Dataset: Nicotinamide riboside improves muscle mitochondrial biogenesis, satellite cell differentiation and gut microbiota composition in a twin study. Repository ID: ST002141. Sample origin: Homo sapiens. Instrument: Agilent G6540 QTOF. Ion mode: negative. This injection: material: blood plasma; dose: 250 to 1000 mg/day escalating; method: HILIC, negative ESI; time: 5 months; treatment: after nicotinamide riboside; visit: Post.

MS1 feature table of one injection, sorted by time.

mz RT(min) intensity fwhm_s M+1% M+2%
752.996 11.94 9.7e2 4 - -
246.998 11.94 9.5e2 14 - -
869.001 11.94 9.5e2 13 - -
707.003 11.95 1.1e3 64 - -
645.003 11.95 1.1e3 20 - -
839.010 11.95 1.0e3 8 - -
867.007 11.95 9.7e2 12 - -
338.997 11.96 1.2e3 10 - -
380.994 11.96 1.0e3 9 - -
119.036 11.96 8.4e2 9 - -
632.996 11.97 1.2e3 11 - -
661.000 11.97 1.2e3 45 - -
476.993 11.97 1.1e3 12 - -
709.004 11.97 1.1e3 12 - -
362.995 11.97 1.1e3 18 - -
626.994 11.97 9.7e2 6 - -
857.005 11.97 9.5e2 23 - -
348.998 11.97 9.0e2 2 - -
853.004 11.97 8.9e2 22 - -
542.998 11.98 1.3e3 32 - -
863.008 11.98 9.1e2 30 - -
844.995 11.98 8.4e2 9 - -
310.992 11.98 8.1e2 4 - -
360.993 11.99 1.2e3 11 - -
705.006 11.99 1.1e3 9 - -
316.988 11.99 9.9e2 13 - -
286.992 11.99 9.2e2 3 - -
728.996 11.99 8.8e2 11 - -
993.008 11.99 8.2e2 29 - -
569.001 12.00 1.2e3 36 - -
274.989 12.00 1.0e3 2 - -
292.990 12.00 1.0e3 6 - -
953.011 12.00 9.2e2 33 - -
414.998 12.01 1.2e3 41 - -
513.000 12.01 1.2e3 14 - -
643.003 12.01 1.1e3 17 - -
933.011 12.01 9.3e2 30 - -
352.997 12.01 9.0e2 7 - -
791.004 12.03 9.6e2 23 - -
821.013 12.03 9.3e2 10 - -
485.000 12.04 1.1e3 10 - -
973.012 12.04 8.3e2 20 - -
288.993 12.04 8.1e2 7 - -
250.992 12.05 1.2e3 15 - -
676.997 12.05 1.2e3 18 - -
330.995 12.05 1.1e3 17 - -
274.993 12.05 1.1e3 5 - -
801.003 12.05 1.1e3 46 - -
292.986 12.05 9.9e2 7 - -
320.993 12.05 9.5e2 9 - -
820.998 12.05 8.9e2 11 - -
1017.015 12.05 8.3e2 14 - -
332.996 12.06 1.2e3 9 - -
366.994 12.06 1.1e3 3 - -
825.006 12.06 1.0e3 16 - -
843.006 12.06 1.0e3 30 - -
855.001 12.06 9.5e2 29 - -
927.005 12.06 8.2e2 21 - -
528.996 12.07 1.2e3 35 - -
675.003 12.07 1.1e3 30 - -
685.002 12.07 1.0e3 16 - -
588.993 12.07 1.0e3 12 - -
286.987 12.07 9.4e2 3 - -
242.988 12.07 8.2e2 28 - -
362.990 12.08 1.2e3 10 - -
651.001 12.08 1.2e3 35 - -
334.988 12.08 1.2e3 4 - -
442.991 12.08 1.1e3 8 - -
247.000 12.08 8.3e2 6 - -
687.002 12.09 1.2e3 40 - -
506.994 12.09 1.2e3 7 - -
598.995 12.09 1.2e3 6 - -
873.006 12.09 1.0e3 78 - -
404.997 12.09 9.6e2 4 - -
238.995 12.09 9.5e2 6 - -
965.006 12.09 8.3e2 35 - -
847.008 12.09 8.1e2 8 - -
498.992 12.10 1.1e3 7 - -
512.994 12.10 1.1e3 10 - -
818.999 12.10 1.0e3 17 - -
795.001 12.10 1.0e3 22 - -
508.999 12.10 1.0e3 16 - -
672.997 12.10 9.0e2 8 - -
723.001 12.11 1.0e3 36 - -
388.992 12.12 1.3e3 6 - -
711.003 12.12 1.2e3 33 - -
331.001 12.12 1.0e3 7 - -
791.000 12.12 1.0e3 6 - -
917.007 12.12 9.4e2 51 - -
320.998 12.13 1.2e3 15 - -
717.002 12.13 1.2e3 79 - -
542.993 12.13 1.1e3 6 - -
316.993 12.13 1.0e3 4 - -
461.002 12.13 9.7e2 4 - -
694.996 12.13 9.2e2 7 - -
871.009 12.13 9.1e2 10 - -
544.995 12.14 1.2e3 12 - -
413.000 12.14 1.2e3 4 - -
340.996 12.14 1.2e3 18 - -
725.005 12.14 1.2e3 33 - -
288.997 12.14 9.4e2 9 - -
777.014 12.14 8.8e2 4 - -
248.998 12.14 8.6e2 18 - -
897.003 12.14 8.5e2 10 - -
643.000 12.15 1.2e3 7 - -
278.992 12.15 1.1e3 18 - -
659.002 12.15 1.0e3 12 - -
445.002 12.15 9.7e2 4 - -
381.002 12.15 9.6e2 4 - -
799.007 12.15 9.2e2 26 - -
972.997 12.15 8.9e2 12 - -
334.994 12.16 1.3e3 17 - -
446.996 12.16 1.3e3 89 - -
346.994 12.16 1.2e3 20 - -
292.990 12.16 1.1e3 17 - -
507.001 12.16 9.6e2 5 - -
983.010 12.16 8.0e2 30 - -
338.998 12.17 1.3e3 18 - -
256.990 12.17 1.2e3 15 - -
743.002 12.17 1.2e3 38 - -
875.005 12.17 1.0e3 27 - -
364.992 12.17 9.3e2 4 - -
813.006 12.17 8.8e2 7 - -
360.987 12.17 8.4e2 6 - -
614.999 12.18 1.3e3 32 - -
605.001 12.18 1.2e3 26 - -
739.002 12.18 1.1e3 18 - -
386.997 12.18 1.0e3 9 - -
274.990 12.18 9.8e2 7 - -
404.994 12.19 1.0e3 2 - -
702.995 12.19 9.8e2 13 - -
262.991 12.19 9.4e2 4 - -
272.998 12.19 8.6e2 12 - -
837.001 12.19 8.6e2 24 - -
366.996 12.20 1.1e3 6 - -
709.003 12.20 1.1e3 16 - -
250.995 12.20 1.1e3 6 - -
192.991 12.20 1.1e3 22 - -
274.995 12.20 9.9e2 5 - -
745.012 12.20 9.3e2 3 - -
643.008 12.20 8.9e2 4 - -
925.014 12.20 8.3e2 10 - -
663.002 12.21 1.2e3 29 - -
1003.007 12.21 9.7e2 15 - -
677.001 12.21 9.2e2 6 - -
272.994 12.21 8.8e2 4 - -
352.991 12.22 1.2e3 12 - -
280.986 12.22 1.1e3 6 - -
452.993 12.22 1.1e3 12 - -
291.003 12.22 1.1e3 6 - -
620.999 12.22 9.8e2 11 - -
857.009 12.22 9.2e2 18 - -
955.004 12.22 9.0e2 16 - -
951.008 12.22 8.2e2 37 - -
704.996 12.23 1.1e3 4 - -
476.991 12.23 1.1e3 3 - -
727.007 12.23 9.7e2 6 - -
380.994 12.23 9.7e2 7 - -
675.006 12.23 9.2e2 4 - -
330.998 12.24 9.4e2 10 - -
284.995 12.24 8.8e2 20 - -
388.992 12.25 1.2e3 10 - -
506.992 12.25 1.0e3 6 - -
677.009 12.25 1.0e3 6 - -
745.001 12.25 9.1e2 4 - -
839.017 12.25 8.9e2 6 47 -
585.000 12.26 1.2e3 7 - -
631.000 12.26 1.2e3 65 - -
386.992 12.26 1.1e3 8 - -
442.997 12.26 1.1e3 12 - -
496.996 12.26 1.1e3 10 - -
845.003 12.26 9.2e2 20 - -
1087.010 12.26 8.4e2 10 - -
733.004 12.27 1.1e3 70 - -
815.007 12.27 1.1e3 32 - -
636.996 12.27 1.1e3 9 - -
909.009 12.27 9.5e2 28 - -
412.996 12.27 9.4e2 5 - -
260.998 12.27 8.5e2 9 - -
316.990 12.28 1.2e3 13 - -
591.004 12.28 9.7e2 9 - -
298.998 12.28 9.6e2 11 - -
919.012 12.28 9.3e2 13 - -
817.007 12.28 9.1e2 17 - -
428.989 12.28 8.5e2 3 - -
168.990 12.28 8.2e2 10 - -
654.995 12.29 1.1e3 7 - -
430.996 12.29 1.1e3 21 - -
610.998 12.29 1.1e3 10 - -
895.006 12.29 8.2e2 77 - -
518.996 12.30 1.2e3 14 - -
246.998 12.30 9.2e2 6 - -
927.007 12.30 8.0e2 6 - -
855.006 12.31 9.5e2 23 - -
304.996 12.31 9.2e2 20 - -
899.004 12.31 8.8e2 20 - -
820.998 12.31 8.3e2 7 - -
348.994 12.32 1.2e3 3 - -
767.004 12.32 1.1e3 72 - -
841.004 12.32 1.1e3 39 - -
768.994 12.32 1.0e3 8 - -
366.996 12.32 9.7e2 4 - -
726.997 12.32 9.0e2 9 - -
290.994 12.32 8.2e2 4 - -
574.993 12.33 1.1e3 7 - -
577.005 12.33 9.9e2 4 - -
839.007 12.33 8.8e2 6 - -
563.004 12.34 1.2e3 4 - -
676.999 12.34 1.1e3 6 - -
542.996 12.34 1.1e3 18 - -
428.999 12.34 1.1e3 3 - -
700.997 12.34 9.6e2 10 - -
793.014 12.34 9.4e2 9 - -
737.006 12.34 9.2e2 5 - -
620.995 12.35 1.1e3 9 - -
885.011 12.35 9.8e2 17 - -
867.010 12.35 8.7e2 19 - -
493.001 12.36 8.9e2 6 - -
224.995 12.36 8.9e2 21 - -
388.997 12.38 1.2e3 17 - -
318.993 12.38 1.2e3 7 - -
709.009 12.38 1.1e3 7 - -
785.010 12.38 1.0e3 6 - -
330.982 12.38 8.4e2 6 - -
238.995 12.39 1.1e3 7 - -
447.001 12.39 1.0e3 4 - -
1021.015 12.39 8.8e2 21 - -
935.003 12.39 8.6e2 7 - -
691.002 12.40 1.2e3 25 - -
497.003 12.40 1.1e3 4 - -
250.990 12.40 1.0e3 3 - -
362.994 12.40 9.4e2 9 - -
883.010 12.41 9.2e2 13 - -
386.988 12.42 1.1e3 5 - -
460.995 12.42 9.7e2 6 - -
306.995 12.43 1.2e3 5 - -
698.997 12.45 9.7e2 10 - -
873.006 12.45 8.5e2 13 - -
943.008 12.46 8.0e2 19 - -
